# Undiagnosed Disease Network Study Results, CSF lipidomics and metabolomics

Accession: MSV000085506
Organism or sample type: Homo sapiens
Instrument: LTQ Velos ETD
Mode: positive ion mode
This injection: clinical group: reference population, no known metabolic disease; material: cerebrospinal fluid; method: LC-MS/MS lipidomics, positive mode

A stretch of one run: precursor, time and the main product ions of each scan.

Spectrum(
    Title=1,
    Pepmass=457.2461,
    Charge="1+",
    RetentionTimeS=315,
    ions=[(213.0280,54),(389.9866,53),(390.8015,41),(397.2346,56),(399.2159,33),(400.1114,29),(401.1631,47),(421.1878,28),(439.2173,100),(440.2462,27)]
)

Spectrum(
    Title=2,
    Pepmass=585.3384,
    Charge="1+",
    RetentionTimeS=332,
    ions=[(159.0268,4),(216.0870,64),(298.1024,9),(331.1101,4),(371.1512,100),(385.1782,5),(416.1767,4),(453.2213,6),(525.2785,11),(538.2869,11)]
)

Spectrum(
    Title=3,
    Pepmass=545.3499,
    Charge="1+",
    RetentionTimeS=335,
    ions=[(235.1723,22),(272.8411,21),(404.6987,20),(433.1993,19),(435.6826,18),(445.0616,100),(486.8310,18),(515.2574,17),(527.2542,25),(528.1576,23)]
)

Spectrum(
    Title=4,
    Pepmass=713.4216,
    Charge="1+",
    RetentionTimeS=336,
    ions=[(159.0489,5),(166.1601,3),(216.0884,72),(242.1267,2),(298.1553,62),(416.2305,10),(459.2427,3),(499.2875,100),(538.3291,5),(581.3785,42)]
)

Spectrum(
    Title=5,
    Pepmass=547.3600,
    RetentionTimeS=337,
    ions=[(446.8631,11),(475.0930,13),(487.2218,70),(488.3154,16),(489.2977,12),(497.3708,12),(529.2698,95),(530.3502,99),(538.1379,100),(538.9995,17)]
)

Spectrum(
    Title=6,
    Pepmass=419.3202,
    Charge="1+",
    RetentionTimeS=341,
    ions=[(133.0842,4),(134.0905,4),(162.1107,22),(163.1169,45),(190.0836,6),(191.0898,90),(192.0958,100),(209.1224,65),(372.3092,4),(373.3157,8)]
)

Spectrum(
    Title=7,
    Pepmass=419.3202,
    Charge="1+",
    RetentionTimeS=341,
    ions=[(162.1030,3),(163.1234,6),(191.0722,14),(192.0729,13),(208.2178,14),(209.0901,100),(372.3131,8),(373.2857,11),(400.3401,18),(401.2911,26)]
)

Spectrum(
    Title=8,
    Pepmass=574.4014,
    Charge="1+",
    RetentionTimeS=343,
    ions=[(221.1208,8),(351.8872,5),(381.3205,6),(395.9227,5),(520.4493,57),(524.6448,100),(556.3699,25),(557.3026,33),(559.2770,9),(565.7502,7)]
)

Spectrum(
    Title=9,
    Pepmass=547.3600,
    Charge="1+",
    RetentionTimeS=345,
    ions=[(475.2292,5),(475.8367,3),(487.2606,14),(488.2703,3),(511.3514,4),(529.2394,16),(530.3726,16),(538.1581,100),(538.8026,16)]
)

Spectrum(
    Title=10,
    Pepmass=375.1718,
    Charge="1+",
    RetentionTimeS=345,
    ions=[(263.0473,47),(319.1100,100),(375.1730,59)]
)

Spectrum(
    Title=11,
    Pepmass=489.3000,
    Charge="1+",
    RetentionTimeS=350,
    ions=[(319.1096,6),(320.1130,17),(321.1165,14),(375.1707,7),(376.1755,69),(377.1785,100),(429.2592,4),(432.2365,4),(433.2413,11),(464.1078,2)]
)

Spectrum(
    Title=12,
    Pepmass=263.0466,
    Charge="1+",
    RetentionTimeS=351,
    ions=[(175.1600,8),(187.1895,6),(189.1420,7),(203.0666,7),(205.2157,8),(217.1699,17),(221.1777,8),(227.1729,9),(231.1215,10),(245.1686,100)]
)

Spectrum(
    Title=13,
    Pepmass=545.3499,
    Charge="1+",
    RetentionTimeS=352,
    ions=[(325.3263,49),(385.3428,51),(405.2788,67),(450.0897,79),(478.7397,100),(483.2486,49),(485.1076,50),(489.3112,74),(528.5635,62),(536.0311,44)]
)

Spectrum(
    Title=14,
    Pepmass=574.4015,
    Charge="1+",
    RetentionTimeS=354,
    ions=[(366.6929,16),(484.0671,18),(497.2570,34),(507.3234,16),(514.2586,27),(524.6644,17),(538.5829,23),(542.1378,20),(556.4287,63),(557.3749,100)]
)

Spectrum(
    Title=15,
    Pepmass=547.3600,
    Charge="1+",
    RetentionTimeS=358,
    ions=[(175.0737,9),(219.1337,10),(481.0991,11),(487.4498,34),(488.3156,35),(511.3700,9),(529.3450,77),(530.3145,53),(538.2130,100),(541.1106,17)]
)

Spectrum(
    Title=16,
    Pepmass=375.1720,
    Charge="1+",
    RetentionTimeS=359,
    ions=[(263.0475,59),(264.0508,5),(319.1102,100),(320.1136,12),(375.1734,64)]
)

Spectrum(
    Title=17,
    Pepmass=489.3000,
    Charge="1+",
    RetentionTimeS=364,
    ions=[(376.1762,7),(377.1619,10),(432.3196,31),(433.2477,100),(433.9368,3),(471.3452,26),(472.3267,44)]
)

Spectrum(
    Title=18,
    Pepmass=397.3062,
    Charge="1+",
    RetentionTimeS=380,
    ions=[(271.1526,13),(309.2589,21),(337.0958,57),(339.1911,23),(351.3661,20),(353.2195,13),(355.2871,14),(361.2851,16),(379.2131,100),(380.2710,14)]
)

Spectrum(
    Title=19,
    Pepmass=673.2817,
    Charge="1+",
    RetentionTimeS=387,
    ions=[(198.9925,6),(331.0865,17),(387.1495,20),(505.0948,23),(561.1578,100),(617.2199,69),(673.2831,13)]
)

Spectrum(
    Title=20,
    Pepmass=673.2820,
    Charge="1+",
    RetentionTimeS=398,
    ions=[(198.9924,6),(331.0864,17),(387.1494,20),(505.0947,22),(561.1576,100),(617.2197,67),(673.2829,13)]
)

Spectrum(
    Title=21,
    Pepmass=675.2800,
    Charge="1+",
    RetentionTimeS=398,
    ions=[(200.9893,5),(333.0836,15),(389.1465,17),(507.0920,21),(561.1583,4),(562.1609,14),(563.1553,100),(618.2239,9),(619.2180,68),(675.2818,13)]
)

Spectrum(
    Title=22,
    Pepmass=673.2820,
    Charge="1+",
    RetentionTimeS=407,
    ions=[(198.9924,6),(331.0862,17),(387.1493,19),(505.0944,22),(561.1574,100),(617.2195,68),(673.2829,12)]
)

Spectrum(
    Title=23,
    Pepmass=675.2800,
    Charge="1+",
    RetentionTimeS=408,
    ions=[(200.9892,5),(333.0836,14),(389.1465,19),(507.0922,22),(561.1586,4),(562.1611,15),(563.1555,100),(618.2241,10),(619.2182,69),(675.2817,14)]
)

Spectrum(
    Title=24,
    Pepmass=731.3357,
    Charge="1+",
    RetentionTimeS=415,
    ions=[(633.0078,7),(643.1647,4),(671.5397,6),(673.3253,100),(675.3554,9),(676.2431,5),(695.5698,4),(699.5665,4),(713.6060,15),(714.6283,6)]
)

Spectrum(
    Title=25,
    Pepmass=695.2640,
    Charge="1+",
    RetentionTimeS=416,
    ions=[(489.0507,13),(639.1942,100),(640.1975,21)]
)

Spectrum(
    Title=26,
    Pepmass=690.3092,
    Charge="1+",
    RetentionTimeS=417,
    ions=[(505.2175,12),(583.5840,17),(591.0712,13),(613.4720,28),(631.3712,25),(647.5671,19),(655.5363,11),(671.8879,16),(672.6030,92),(673.5297,100)]
)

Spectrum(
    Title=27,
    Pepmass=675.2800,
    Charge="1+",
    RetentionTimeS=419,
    ions=[(200.9892,5),(333.0836,15),(389.1465,18),(506.0986,3),(507.0924,22),(562.1611,12),(563.1556,100),(618.2239,7),(619.2184,68),(675.2828,14)]
)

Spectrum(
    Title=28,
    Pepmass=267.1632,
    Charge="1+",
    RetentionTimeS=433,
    ions=[(123.1673,15),(169.0741,28),(197.1363,11),(207.1574,10),(209.0596,11),(211.1627,20),(225.0775,15),(231.2329,9),(249.1884,53),(267.1613,100)]
)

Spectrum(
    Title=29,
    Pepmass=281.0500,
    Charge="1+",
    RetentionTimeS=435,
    ions=[(123.1407,9),(193.1896,9),(207.1416,18),(221.1133,16),(223.0769,9),(235.1849,14),(245.2266,17),(262.1438,11),(263.1670,100),(264.1822,9)]
)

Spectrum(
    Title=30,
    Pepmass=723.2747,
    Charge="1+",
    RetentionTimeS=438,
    ions=[(189.0314,6),(245.0941,14),(311.0006,30),(367.0632,100),(381.0789,10),(423.1259,5),(437.1416,63),(611.1495,6),(667.2130,10),(723.2750,5)]
)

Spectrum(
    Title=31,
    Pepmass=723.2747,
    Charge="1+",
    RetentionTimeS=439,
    ions=[(310.9509,3),(367.0076,22),(423.0464,9),(437.1055,19),(611.1440,4),(667.1648,100),(705.4490,4)]
)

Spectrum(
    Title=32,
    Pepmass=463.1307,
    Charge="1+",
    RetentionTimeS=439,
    ions=[(163.1865,10),(347.0040,19),(375.3058,15),(403.2514,42),(405.2940,22),(427.3402,19),(431.0476,35),(444.4424,34),(445.3588,100),(446.2662,28)]
)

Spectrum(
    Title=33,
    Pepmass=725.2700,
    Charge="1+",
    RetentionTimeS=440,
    ions=[(189.0313,8),(245.0939,19),(312.9972,29),(367.0631,16),(368.0663,15),(369.0600,100),(383.0758,9),(438.1447,10),(439.1384,62),(669.2105,11)]
)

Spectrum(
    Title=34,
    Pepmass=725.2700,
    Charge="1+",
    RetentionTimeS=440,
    ions=[(367.0809,3),(368.0641,3),(369.0588,23),(425.1371,9),(438.1596,3),(439.1413,20),(613.1814,5),(667.3358,3),(668.3305,19),(669.2440,100)]
)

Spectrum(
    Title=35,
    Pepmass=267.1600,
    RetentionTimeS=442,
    ions=[(123.0688,32),(169.1666,48),(183.1495,19),(209.2250,17),(211.0692,36),(221.1364,17),(223.1233,11),(225.2238,18),(231.1236,28),(249.1970,100)]
)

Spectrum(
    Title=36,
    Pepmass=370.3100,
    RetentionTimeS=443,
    ions=[(114.0663,3),(132.0768,96),(132.1019,12),(370.3065,100)]
)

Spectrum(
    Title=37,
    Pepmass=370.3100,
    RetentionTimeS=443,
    ions=[(90.0918,5),(114.0462,3),(132.0364,100),(310.2901,4),(324.2937,14),(329.1795,3),(352.2966,31),(355.0220,4)]
)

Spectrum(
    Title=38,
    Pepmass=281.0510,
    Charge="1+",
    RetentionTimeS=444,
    ions=[(123.0764,11),(137.1709,7),(193.2037,10),(207.0700,35),(221.1052,9),(225.2805,7),(235.1971,32),(239.2865,10),(262.2802,14),(263.2700,100)]
)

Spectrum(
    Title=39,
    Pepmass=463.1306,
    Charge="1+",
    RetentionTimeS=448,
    ions=[(163.0870,16),(375.2755,12),(403.0467,22),(405.1201,18),(419.4530,12),(427.3105,11),(444.3705,20),(445.3507,100),(446.3459,20),(455.1220,10)]
)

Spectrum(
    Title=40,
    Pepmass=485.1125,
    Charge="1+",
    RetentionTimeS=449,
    ions=[(146.8855,17),(256.9496,15),(359.1504,16),(425.1713,28),(426.1610,13),(427.0964,21),(449.2580,18),(466.4714,26),(467.3232,100),(468.2646,15)]
)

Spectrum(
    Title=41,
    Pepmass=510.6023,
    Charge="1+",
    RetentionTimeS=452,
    ions=[(133.0843,6),(134.0906,5),(162.1109,9),(163.1171,50),(164.1232,33),(191.0900,42),(192.0960,100),(193.1021,36),(209.1227,3),(210.1289,73)]
)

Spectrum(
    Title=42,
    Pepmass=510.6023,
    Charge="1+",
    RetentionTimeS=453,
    ions=[(163.0880,13),(191.0555,16),(192.0807,38),(193.0781,14),(209.1766,7),(210.0984,100),(211.0865,6),(464.5482,34),(491.5869,42),(492.5467,60)]
)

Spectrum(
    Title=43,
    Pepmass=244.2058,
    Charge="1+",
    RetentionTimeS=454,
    ions=[(102.1380,8),(123.1233,15),(125.0949,11),(170.1326,10),(186.0081,8),(187.9852,9),(199.1611,23),(203.0017,9),(226.2645,100),(227.1819,40)]
)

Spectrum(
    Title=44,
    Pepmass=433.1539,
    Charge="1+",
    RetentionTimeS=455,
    ions=[(215.1505,13),(223.1447,10),(245.0911,10),(279.1051,28),(321.0098,34),(326.7158,42),(335.1748,54),(377.0962,100),(415.3385,15),(424.8316,12)]
)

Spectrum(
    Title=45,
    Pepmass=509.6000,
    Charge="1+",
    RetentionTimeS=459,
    ions=[(133.0842,8),(162.1108,31),(163.1170,59),(164.1232,22),(190.0836,9),(191.0899,83),(192.0960,100),(193.1021,23),(209.1226,45),(210.1288,48)]
)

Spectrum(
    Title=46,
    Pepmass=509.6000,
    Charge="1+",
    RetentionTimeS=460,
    ions=[(162.0969,11),(163.0753,12),(191.0646,34),(192.0462,41),(193.0338,12),(209.0940,73),(210.1028,76),(463.5622,57),(490.5782,44),(491.5725,100)]
)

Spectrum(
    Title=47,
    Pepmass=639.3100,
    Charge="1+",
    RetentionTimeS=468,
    ions=[(337.0244,3),(338.0280,3),(393.0867,5),(394.0901,9),(395.0916,7),(526.1838,17),(527.1866,31),(582.2470,28),(583.2494,100),(639.3125,15)]
)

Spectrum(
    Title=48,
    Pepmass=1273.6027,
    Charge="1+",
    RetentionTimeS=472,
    ions=[(337.0210,9),(393.0867,11),(469.0999,9),(523.7064,5),(525.1802,31),(544.1840,5),(581.2414,100),(637.3063,27),(729.5706,5),(1206.6824,5)]
)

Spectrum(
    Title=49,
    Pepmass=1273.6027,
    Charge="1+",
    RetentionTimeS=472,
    ions=[(469.0964,2),(525.1702,12),(581.2368,37),(637.2856,100),(638.0625,2)]
)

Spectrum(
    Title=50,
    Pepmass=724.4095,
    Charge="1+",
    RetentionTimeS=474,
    ions=[(512.3886,19),(637.5869,27),(638.3672,100),(647.5152,14),(665.3420,24),(674.6196,21),(675.6088,20),(689.4382,15),(706.5618,27),(707.6015,30)]
)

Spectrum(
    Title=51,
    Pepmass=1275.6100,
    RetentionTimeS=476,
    ions=[(525.2089,12),(526.1873,13),(527.2344,5),(581.2631,28),(582.2772,39),(583.2612,20),(637.4042,71),(638.3492,100),(639.3255,61),(640.0446,3)]
)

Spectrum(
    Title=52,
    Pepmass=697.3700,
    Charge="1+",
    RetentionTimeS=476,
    ions=[(637.2660,100),(638.2568,9),(659.2697,34),(660.3564,9),(688.2853,16),(689.0930,6)]
)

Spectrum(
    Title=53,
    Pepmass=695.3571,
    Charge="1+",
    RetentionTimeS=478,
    ions=[(339.2529,3),(580.6746,7),(609.7181,4),(622.2978,5),(657.0060,11),(658.7939,6),(678.8185,3),(686.7970,100),(691.6731,7),(692.5341,5)]
)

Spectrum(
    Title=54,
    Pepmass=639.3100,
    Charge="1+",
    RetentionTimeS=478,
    ions=[(337.0245,3),(393.0863,5),(394.0899,8),(395.0916,7),(471.1227,3),(526.1833,15),(527.1862,31),(582.2467,24),(583.2490,100),(639.3122,14)]
)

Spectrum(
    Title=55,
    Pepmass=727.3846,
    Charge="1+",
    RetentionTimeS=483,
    ions=[(283.1073,4),(313.1198,5),(369.1830,27),(459.8575,3),(463.8286,4),(469.0852,4),(557.2095,18),(600.6871,4),(613.2695,84),(669.3329,100)]
)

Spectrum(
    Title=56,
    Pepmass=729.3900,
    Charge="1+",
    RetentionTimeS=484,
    ions=[(369.1835,25),(370.1862,27),(557.2120,9),(558.2099,25),(613.2665,21),(614.2735,84),(615.2759,44),(669.3251,14),(670.3357,100),(671.3379,56)]
)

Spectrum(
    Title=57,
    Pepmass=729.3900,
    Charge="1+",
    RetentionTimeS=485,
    ions=[(669.3978,16),(670.3488,100),(671.3268,19)]
)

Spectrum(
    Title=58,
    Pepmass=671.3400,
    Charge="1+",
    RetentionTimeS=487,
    ions=[(181.0264,25),(313.1206,26),(369.1834,65),(370.1865,94),(371.1890,31),(558.2109,56),(559.2133,33),(614.2736,100),(615.2758,71),(671.3389,39)]
)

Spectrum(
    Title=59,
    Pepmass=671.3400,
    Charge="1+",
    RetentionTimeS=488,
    ions=[(369.2166,5),(370.2156,6),(557.3900,3),(558.2892,7),(613.7686,32),(614.3973,100),(615.1614,25)]
)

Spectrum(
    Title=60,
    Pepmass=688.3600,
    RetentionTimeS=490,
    ions=[(628.3141,3),(629.2854,3),(630.3633,2),(645.5517,3),(653.5836,2),(670.7563,13),(671.4080,100)]
)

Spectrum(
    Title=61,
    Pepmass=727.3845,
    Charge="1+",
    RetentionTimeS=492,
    ions=[(231.0852,5),(369.1836,29),(374.0625,6),(427.5240,5),(508.7809,6),(557.2062,19),(558.1981,6),(613.2694,84),(669.3337,100),(727.3834,7)]
)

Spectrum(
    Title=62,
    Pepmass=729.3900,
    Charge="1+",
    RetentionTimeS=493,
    ions=[(669.3698,16),(670.3648,100),(671.3483,47)]
)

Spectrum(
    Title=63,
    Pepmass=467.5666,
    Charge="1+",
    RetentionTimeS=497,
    ions=[(120.0822,18),(121.0748,23),(167.0945,100),(168.0831,4)]
)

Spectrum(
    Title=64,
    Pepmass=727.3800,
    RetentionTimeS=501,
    ions=[(184.0750,6),(229.2750,4),(239.0327,15),(369.1834,12),(371.1241,16),(427.1883,90),(613.2675,43),(615.2115,15),(669.3321,100),(671.2779,27)]
)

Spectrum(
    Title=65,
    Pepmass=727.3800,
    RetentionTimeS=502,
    ions=[(427.1595,14),(642.1102,4),(655.1634,3),(667.3263,6),(669.3055,100),(671.2376,30),(708.2375,3),(709.3394,9),(710.6356,3),(718.4155,4)]
)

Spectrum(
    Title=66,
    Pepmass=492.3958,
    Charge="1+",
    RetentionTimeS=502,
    ions=[(97.0641,76),(99.0434,86),(164.1233,100),(208.9096,57),(215.1682,62),(226.2709,75),(246.0676,60),(247.2060,66),(444.4959,68)]
)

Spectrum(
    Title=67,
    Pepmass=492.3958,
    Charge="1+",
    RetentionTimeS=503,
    ions=[(432.4258,46),(434.3517,21),(446.5254,22),(447.4112,100),(457.3001,38),(473.3846,42),(474.3460,86),(475.2654,98),(476.1462,27),(483.3911,41)]
)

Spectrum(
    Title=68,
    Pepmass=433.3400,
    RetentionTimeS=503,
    ions=[(133.0664,45),(166.0575,10),(205.1002,11),(206.1018,10),(223.1147,86),(373.2921,15),(400.3046,18),(401.2944,52),(414.4437,24),(415.4839,100)]
)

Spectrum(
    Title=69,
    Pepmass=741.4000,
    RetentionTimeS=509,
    ions=[(369.1839,8),(571.2228,3),(599.2552,2),(627.2852,30),(655.3179,2),(683.3478,100),(741.4009,31)]
)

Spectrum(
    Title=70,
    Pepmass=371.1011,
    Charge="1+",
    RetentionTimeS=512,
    ions=[(149.0451,5),(266.9991,62),(268.9793,4),(281.0514,10),(285.0100,100),(299.0620,6),(339.0387,4),(355.0701,80)]
)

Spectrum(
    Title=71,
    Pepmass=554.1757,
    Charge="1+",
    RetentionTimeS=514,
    ions=[(371.0916,100),(469.3154,7),(493.4973,12),(494.3384,11),(495.4373,11),(496.1747,7),(519.1664,30),(535.2708,20),(536.4548,32),(537.3208,38)]
)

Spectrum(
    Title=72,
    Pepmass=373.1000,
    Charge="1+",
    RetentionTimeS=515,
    ions=[(266.9994,14),(268.0005,7),(268.9963,53),(283.0490,7),(283.2633,31),(284.2666,8),(285.0098,20),(286.0092,11),(287.0072,75),(357.0679,100)]
)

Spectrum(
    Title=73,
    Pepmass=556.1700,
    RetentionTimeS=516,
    ions=[(372.1639,9),(373.1323,87),(467.3016,7),(471.3493,11),(493.3692,15),(497.0965,9),(521.1215,27),(537.1797,8),(538.3571,29),(539.3606,100)]
)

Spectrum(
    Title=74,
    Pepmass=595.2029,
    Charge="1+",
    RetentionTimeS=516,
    ions=[(373.0234,11),(534.2847,10),(535.2661,29),(536.0410,10),(537.2301,31),(548.5399,9),(551.1719,12),(559.5353,17),(576.5792,42),(577.4807,100)]
)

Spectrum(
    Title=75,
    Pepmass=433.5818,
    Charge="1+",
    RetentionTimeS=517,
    ions=[(114.0663,4),(133.0833,100),(133.1082,51)]
)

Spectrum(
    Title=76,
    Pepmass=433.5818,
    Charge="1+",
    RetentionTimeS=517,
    ions=[(133.1125,100),(134.0906,3),(386.7403,5),(414.7611,6)]
)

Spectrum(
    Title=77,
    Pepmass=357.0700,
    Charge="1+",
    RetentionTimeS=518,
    ions=[(91.0570,2),(266.9990,16),(267.9993,21),(268.9963,33),(270.9754,2),(285.0100,24),(286.0103,36),(287.0071,51),(341.0373,3),(357.0679,100)]
)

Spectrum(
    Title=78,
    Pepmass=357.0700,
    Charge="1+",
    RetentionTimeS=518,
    ions=[(266.9583,41),(267.9622,40),(268.9802,100),(269.9780,8),(271.0441,6),(285.0122,7),(286.0135,13),(287.0426,22),(339.2858,7),(340.1196,6)]
)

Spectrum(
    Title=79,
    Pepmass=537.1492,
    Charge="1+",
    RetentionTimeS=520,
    ions=[(282.0900,7),(419.4149,6),(449.2665,7),(477.1965,45),(478.5400,15),(479.3458,22),(493.1880,8),(504.0208,26),(519.8740,100),(528.0665,13)]
)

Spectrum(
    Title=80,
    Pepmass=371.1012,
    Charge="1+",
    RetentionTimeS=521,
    ions=[(146.0930,3),(149.0451,6),(266.9994,67),(268.9791,5),(281.0516,10),(285.0102,100),(299.0623,6),(339.0386,3),(355.0703,86)]
)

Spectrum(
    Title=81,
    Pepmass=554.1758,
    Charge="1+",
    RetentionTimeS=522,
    ions=[(371.1145,100),(493.5294,14),(494.5518,12),(496.0169,4),(510.1553,4),(511.4926,4),(519.2402,15),(535.3974,8),(536.5332,16),(537.3068,25)]
)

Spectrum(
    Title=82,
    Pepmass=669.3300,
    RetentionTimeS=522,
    ions=[(181.0264,7),(245.0943,4),(283.1099,7),(313.1207,17),(369.1835,69),(370.1865,4),(557.2073,40),(613.2703,100),(614.2755,9),(669.3335,69)]
)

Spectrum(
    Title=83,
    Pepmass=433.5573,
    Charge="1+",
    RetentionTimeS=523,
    ions=[(114.0663,4),(133.0832,100),(133.1061,2)]
)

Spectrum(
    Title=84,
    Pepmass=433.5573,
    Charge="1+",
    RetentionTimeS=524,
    ions=[(114.0413,4),(133.0566,100),(134.0475,2),(415.4699,18)]
)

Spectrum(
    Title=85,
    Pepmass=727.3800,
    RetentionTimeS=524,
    ions=[(487.1125,7),(594.3592,7),(613.3817,7),(628.4296,9),(666.2919,7),(667.4814,12),(669.2677,100),(671.3434,16),(681.3259,9),(709.3628,22)]
)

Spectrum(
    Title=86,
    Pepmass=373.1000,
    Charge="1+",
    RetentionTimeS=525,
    ions=[(149.0453,5),(266.9998,16),(268.0008,5),(268.9961,54),(283.0494,8),(285.0104,19),(286.0108,13),(287.0070,85),(341.0387,5),(357.0679,100)]
)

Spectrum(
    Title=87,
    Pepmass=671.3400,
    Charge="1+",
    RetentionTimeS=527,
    ions=[(181.0264,28),(313.1206,27),(369.1834,71),(370.1865,98),(371.1892,33),(558.2109,58),(559.2134,35),(614.2734,100),(615.2761,80),(671.3389,43)]
)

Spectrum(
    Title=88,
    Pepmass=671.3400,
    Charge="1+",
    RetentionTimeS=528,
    ions=[(369.2407,4),(370.2267,6),(558.2778,6),(559.2736,3),(613.6566,20),(614.4372,100),(615.2798,49)]
)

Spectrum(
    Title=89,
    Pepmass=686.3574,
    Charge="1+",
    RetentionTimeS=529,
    ions=[(110.0890,60),(117.1206,49),(117.9398,52),(123.1371,49),(133.0854,54),(173.1347,55),(195.1182,53),(255.1067,60),(375.8896,67),(496.2766,100)]
)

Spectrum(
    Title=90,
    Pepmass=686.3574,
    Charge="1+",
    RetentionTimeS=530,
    ions=[(440.4144,17),(624.8720,17),(626.7191,27),(627.5060,23),(628.5668,35),(630.1697,25),(651.2414,20),(668.4628,49),(669.5334,100),(677.6108,18)]
)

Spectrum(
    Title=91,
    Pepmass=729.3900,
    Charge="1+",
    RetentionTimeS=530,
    ions=[(614.3420,11),(644.3444,26),(647.7043,10),(668.7182,11),(669.3849,42),(670.3511,100),(671.3597,34),(685.5290,11),(710.6803,10),(711.4791,30)]
)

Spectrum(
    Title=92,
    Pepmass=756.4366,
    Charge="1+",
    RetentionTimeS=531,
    ions=[(669.3456,100),(696.4478,54),(697.4496,78),(698.4291,59),(699.3397,24),(713.6011,25),(726.0503,24),(736.4857,25),(738.4345,55),(739.4601,37)]
)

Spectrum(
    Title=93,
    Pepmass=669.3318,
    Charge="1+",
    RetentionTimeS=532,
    ions=[(181.0264,18),(227.0475,4),(245.0943,8),(283.1099,12),(313.1207,30),(369.1835,100),(501.1465,4),(557.2072,54),(613.2702,88),(669.3335,38)]
)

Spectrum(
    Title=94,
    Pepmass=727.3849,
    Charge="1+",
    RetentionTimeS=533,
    ions=[(495.3322,11),(615.3239,12),(633.5261,21),(654.3885,16),(667.4743,35),(668.3868,16),(669.2955,100),(691.7113,19),(709.5154,60),(710.4435,15)]
)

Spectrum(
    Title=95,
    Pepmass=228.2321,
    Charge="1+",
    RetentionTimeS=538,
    ions=[(100.0800,7),(142.0687,4),(168.1094,4),(169.1663,10),(182.1820,6),(186.1068,6),(192.2095,4),(193.1999,24),(211.1863,33),(228.2352,100)]
)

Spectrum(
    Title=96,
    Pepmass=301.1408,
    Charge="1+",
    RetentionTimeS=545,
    ions=[(240.2332,2),(301.1435,100)]
)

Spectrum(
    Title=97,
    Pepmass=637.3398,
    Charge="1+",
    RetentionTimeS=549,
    ions=[(165.0316,15),(241.0633,8),(297.1257,12),(353.1885,100),(393.0875,6),(525.1616,10),(525.2275,21),(581.2205,17),(581.2870,84),(637.3444,93)]
)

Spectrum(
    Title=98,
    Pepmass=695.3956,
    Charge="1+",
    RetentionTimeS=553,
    ions=[(184.0736,2),(353.1877,18),(525.2166,4),(581.2786,33),(637.3425,100),(695.3912,13)]
)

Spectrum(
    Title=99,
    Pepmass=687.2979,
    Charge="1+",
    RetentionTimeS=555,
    ions=[(147.1171,2),(198.9926,22),(239.0473,2),(331.0866,27),(387.1497,68),(519.1109,15),(575.1739,82),(631.2366,100),(687.2994,22)]
)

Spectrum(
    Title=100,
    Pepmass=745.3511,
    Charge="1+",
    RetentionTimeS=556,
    ions=[(663.2754,22),(685.2900,38),(686.5720,31),(687.6713,21),(701.5109,63),(702.6730,100),(709.3698,21),(726.6561,24),(727.6248,43),(728.6256,89)]
)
